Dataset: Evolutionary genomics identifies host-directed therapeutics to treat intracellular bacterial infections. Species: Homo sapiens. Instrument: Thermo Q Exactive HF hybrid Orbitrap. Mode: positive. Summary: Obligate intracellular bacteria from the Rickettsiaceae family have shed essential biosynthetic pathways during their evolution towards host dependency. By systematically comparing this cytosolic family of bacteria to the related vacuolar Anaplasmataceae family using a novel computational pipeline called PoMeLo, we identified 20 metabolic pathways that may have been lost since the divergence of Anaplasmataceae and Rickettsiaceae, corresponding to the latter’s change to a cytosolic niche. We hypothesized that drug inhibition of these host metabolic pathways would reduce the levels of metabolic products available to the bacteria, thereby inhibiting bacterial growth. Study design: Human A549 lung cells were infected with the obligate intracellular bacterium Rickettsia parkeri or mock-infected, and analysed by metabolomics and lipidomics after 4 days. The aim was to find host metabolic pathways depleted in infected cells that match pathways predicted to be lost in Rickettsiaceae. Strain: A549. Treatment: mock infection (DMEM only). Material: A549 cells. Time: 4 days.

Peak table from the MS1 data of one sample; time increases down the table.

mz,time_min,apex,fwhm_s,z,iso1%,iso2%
718.9190,5.86,1.3e6,3,-,-,-
764.5596,5.86,2.7e6,8,-,-,-
1471.0925,5.86,2.2e6,7,-,-,-
778.6125,5.86,1.2e6,3,-,-,-
824.6145,5.87,9.5e6,13,1,57,-
1462.0836,5.87,8.6e6,4,1,85,42
1495.0904,5.87,5.2e6,5,-,-,-
1528.1293,5.87,4.1e6,4,-,-,-
1490.0954,5.87,2.5e6,3,-,-,-
818.5782,5.87,1.5e6,3,-,-,-
1543.1486,5.88,4.8e6,5,-,-,-
1558.0969,5.88,3.4e6,3,1,81,61
658.5854,5.88,1.5e6,5,-,-,-
629.5429,5.88,1.4e6,4,-,-,-
1484.9353,5.88,1.4e6,4,-,-,-
1580.1657,5.88,8.1e6,4,1,84,-
855.6589,5.88,3.2e6,5,1,46,-
1436.1411,5.88,3.0e6,2,-,-,-
869.6745,5.88,2.6e6,4,-,-,-
810.6562,5.89,3.5e6,10,-,-,-
768.9398,5.89,2.3e6,4,1,54,-
1466.9091,5.89,1.6e6,3,-,-,-
301.7879,5.90,5.9e6,11,-,-,-
1542.1413,5.90,5.5e6,4,-,-,-
1564.1717,5.90,5.4e6,7,1,84,-
1494.0832,5.90,4.6e6,5,-,-,-
657.5819,5.90,3.1e6,5,-,-,-
769.4752,5.90,2.6e6,3,-,-,-
1520.1040,5.90,2.4e6,3,1,104,72
846.6368,5.90,2.3e6,5,-,-,-
1536.9866,5.90,1.5e6,3,-,-,-
1556.1925,5.90,1.0e7,5,1,97,-
603.5346,5.90,8.6e6,5,1,34,-
1462.1512,5.90,5.8e6,2,1,100,-
1496.1005,5.90,3.7e6,5,-,-,-
1562.1219,5.90,2.8e6,3,1,84,-
917.6102,5.90,2.4e6,5,-,-,-
769.7616,5.90,2.3e6,3,-,-,-
767.3305,5.90,1.9e6,3,-,-,-
870.6740,5.90,1.9e6,7,-,-,-
